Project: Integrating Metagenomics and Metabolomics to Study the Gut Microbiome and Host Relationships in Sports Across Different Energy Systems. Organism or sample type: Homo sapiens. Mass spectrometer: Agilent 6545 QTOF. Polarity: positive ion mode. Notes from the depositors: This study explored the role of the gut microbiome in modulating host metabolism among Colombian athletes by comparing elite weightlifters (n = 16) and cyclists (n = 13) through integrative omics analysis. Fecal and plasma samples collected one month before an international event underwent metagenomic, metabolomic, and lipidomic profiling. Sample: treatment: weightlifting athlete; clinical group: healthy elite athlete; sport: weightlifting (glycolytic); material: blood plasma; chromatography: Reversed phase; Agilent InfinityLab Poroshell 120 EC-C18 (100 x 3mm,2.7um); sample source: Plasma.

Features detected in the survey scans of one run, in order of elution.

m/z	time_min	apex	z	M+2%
508.458	15.25	3.4e3	1	-
615.460	15.25	2.6e3	-	-
705.525	15.25	1.7e3	-	-
441.321	15.25	1.5e3	-	-
798.614	15.26	4.4e3	-	-
464.432	15.26	2.6e3	-	-
922.468	15.26	1.7e3	-	-
520.437	15.26	1.7e3	-	-
825.618	15.26	1.6e3	-	-
656.496	15.26	1.5e3	-	-
829.618	15.26	1.5e3	-	-
863.511	15.26	1.5e3	-	-
672.529	15.28	4.5e3	1	-
420.320	15.28	2.6e3	-	-
447.404	15.28	2.3e3	-	-
889.526	15.28	2.2e3	-	-
522.423	15.28	2.1e3	-	-
562.416	15.28	2.1e3	-	-
403.358	15.28	2.1e3	-	-
487.341	15.28	2.0e3	-	-
865.489	15.28	2.0e3	1	-
802.587	15.28	1.4e3	-	-
103.955	15.28	1.4e3	-	-
539.431	15.30	3.2e3	-	-
700.524	15.30	2.1e3	-	-
890.503	15.30	1.9e3	-	-
831.627	15.30	1.9e3	-	-
864.503	15.30	1.8e3	-	-
776.606	15.30	1.6e3	-	-
281.248	15.31	7.0e3	-	-
774.598	15.31	6.0e3	-	-
600.484	15.31	5.8e3	1	-
195.123	15.31	2.5e3	-	-
776.573	15.31	2.0e3	-	-
840.640	15.31	1.6e3	-	-
933.510	15.31	1.5e3	-	-
380.250	15.31	1.4e3	-	-
857.719	15.31	1.2e3	-	-
628.501	15.33	4.7e3	-	-
455.374	15.33	3.3e3	-	-
477.356	15.33	3.0e3	-	-
419.352	15.33	2.6e3	-	-
263.237	15.33	2.6e3	-	-
792.645	15.33	2.5e3	-	-
774.651	15.33	2.2e3	-	-
746.654	15.33	2.0e3	-	-
757.619	15.35	7.0e3	-	-
509.382	15.35	6.2e3	-	-
888.521	15.35	2.2e3	-	-
916.514	15.35	1.8e3	-	-
769.697	15.35	1.8e3	-	-
612.470	15.35	1.3e3	-	-
264.269	15.36	3.7e3	-	-
885.499	15.36	1.9e3	-	-
776.527	15.36	1.8e3	-	-
298.381	15.36	1.4e3	-	-
584.474	15.38	5.2e3	-	-
381.206	15.38	3.0e3	-	-
827.488	15.38	2.8e3	-	-
799.600	15.38	2.5e3	-	-
524.371	15.38	2.2e3	-	-
890.517	15.38	1.9e3	-	-
805.501	15.39	3.4e3	-	-
403.378	15.39	3.3e3	-	-
62.929	15.39	2.2e3	-	-
538.484	15.41	6.2e3	-	-
801.682	15.41	2.2e3	-	-
791.624	15.41	1.9e3	-	-
734.643	15.41	1.5e3	-	-
825.657	15.41	1.3e3	-	-
540.448	15.43	7.1e3	1	-
788.667	15.43	6.6e3	1	-
771.519	15.43	2.9e3	-	-
747.572	15.43	2.8e3	-	-
746.512	15.43	1.6e3	-	-
82.938	15.43	1.4e3	-	-
256.300	15.43	1.4e3	-	-
829.611	15.44	2.9e3	-	-
177.112	15.44	2.3e3	-	-
742.660	15.44	1.6e3	-	-
896.534	15.44	1.3e3	-	-
496.422	15.46	7.6e3	1	-
753.563	15.46	2.4e3	-	-
775.567	15.46	2.3e3	-	-
371.245	15.46	2.2e3	-	-
104.107	15.46	2.2e3	-	-
719.537	15.46	1.9e3	-	-
751.558	15.46	1.8e3	-	-
828.674	15.46	1.8e3	-	-
536.406	15.48	3.3e3	-	-
803.494	15.48	2.9e3	-	-
802.683	15.48	1.7e3	-	-
830.695	15.48	1.5e3	-	-
452.395	15.49	7.0e3	1	-
535.398	15.49	5.2e3	-	-
803.539	15.49	2.9e3	-	-
435.371	15.49	2.9e3	-	-
633.498	15.49	2.1e3	-	-
788.729	15.49	1.5e3	-	-
355.070	15.51	8.1e3	1	-
823.470	15.51	7.3e3	-	-
125.000	15.51	7.0e3	-	-
826.486	15.51	5.6e3	-	-
554.177	15.51	5.2e3	-	-
798.615	15.51	4.4e3	-	-
281.051	15.51	3.5e3	-	-
771.030	15.51	2.4e3	-	-
814.573	15.51	2.0e3	-	-
772.036	15.51	1.9e3	-	-
743.650	15.51	1.4e3	-	-
948.486	15.51	1.2e3	-	-
391.343	15.53	7.1e3	-	-
347.316	15.53	6.9e3	-	-
538.423	15.53	6.8e3	-	-
719.580	15.53	3.8e3	-	-
262.253	15.53	3.3e3	-	-
408.369	15.53	3.1e3	-	-
224.129	15.53	2.7e3	-	-
151.096	15.53	2.0e3	-	-
212.238	15.53	1.6e3	-	-
64.927	15.53	1.4e3	-	-
539.430	15.54	4.7e3	-	-
802.537	15.54	3.6e3	-	-
785.491	15.54	2.1e3	-	-
778.589	15.54	1.9e3	-	-
672.537	15.54	1.7e3	-	-
536.166	15.54	1.4e3	-	-
742.536	15.56	5.3e3	-	-
468.421	15.56	5.3e3	-	-
282.222	15.56	2.8e3	-	-
841.457	15.56	2.1e3	-	-
591.461	15.56	1.6e3	-	-
846.635	15.56	1.4e3	-	-
720.581	15.58	3.2e3	-	-
773.652	15.58	3.1e3	-	-
133.101	15.58	3.0e3	-	-
119.086	15.58	2.0e3	-	-
283.264	15.58	1.8e3	-	-
864.495	15.58	1.6e3	-	-
111.117	15.59	1.9e3	-	-
256.300	15.59	1.7e3	-	-
718.581	15.61	6.5e3	-	-
185.078	15.61	3.9e3	-	-
824.472	15.61	3.5e3	-	-
774.633	15.61	3.3e3	-	-
755.575	15.61	2.9e3	-	-
475.378	15.61	1.4e3	-	-
850.609	15.61	1.3e3	-	-
739.517	15.63	6.9e3	-	-
826.558	15.63	2.8e3	-	-
107.086	15.63	2.7e3	-	-
501.394	15.63	2.5e3	-	-
105.070	15.63	2.0e3	-	-
726.640	15.63	1.6e3	-	-
733.612	15.64	6.8e3	-	-
561.413	15.64	5.6e3	1	-
522.425	15.64	4.8e3	-	-
431.387	15.64	3.8e3	-	-
628.377	15.64	1.7e3	-	-
573.450	15.64	1.4e3	-	-
122.054	15.64	1.3e3	-	-
717.591	15.66	7.7e3	-	-
800.544	15.66	2.8e3	-	-
469.422	15.66	2.5e3	-	-
825.617	15.66	2.1e3	-	-
848.644	15.66	2.0e3	-	-
561.487	15.66	1.5e3	-	-
930.491	15.68	3.1e3	-	-
945.455	15.68	2.0e3	-	-
888.492	15.68	1.9e3	-	-
150.027	15.68	1.9e3	-	-
631.482	15.68	1.7e3	-	-
830.693	15.68	1.6e3	-	-
524.370	15.68	1.3e3	-	-
537.414	15.69	3.2e3	-	-
861.505	15.69	1.5e3	-	-
825.656	15.69	1.4e3	-	-
905.419	15.69	1.4e3	-	-
745.666	15.69	1.3e3	-	-
739.566	15.71	2.7e3	-	-
764.623	15.71	1.8e3	-	-
802.492	15.71	1.5e3	-	-
149.060	15.71	1.5e3	-	-
823.515	15.72	4.7e3	-	-
948.486	15.72	1.4e3	-	-
933.510	15.72	1.4e3	-	-
517.389	15.72	1.2e3	-	-
550.629	15.74	2.7e3	-	-
886.510	15.74	2.5e3	-	-
836.668	15.74	2.3e3	-	-
565.443	15.74	2.3e3	-	-
719.539	15.74	1.8e3	-	-
503.376	15.74	1.6e3	-	-
846.626	15.74	1.6e3	-	-
533.382	15.76	2.4e3	-	-
931.495	15.76	1.8e3	-	-
928.478	15.77	6.1e3	-	-
619.491	15.77	4.0e3	1	-
754.572	15.77	3.7e3	-	-
77.039	15.77	2.4e3	-	-
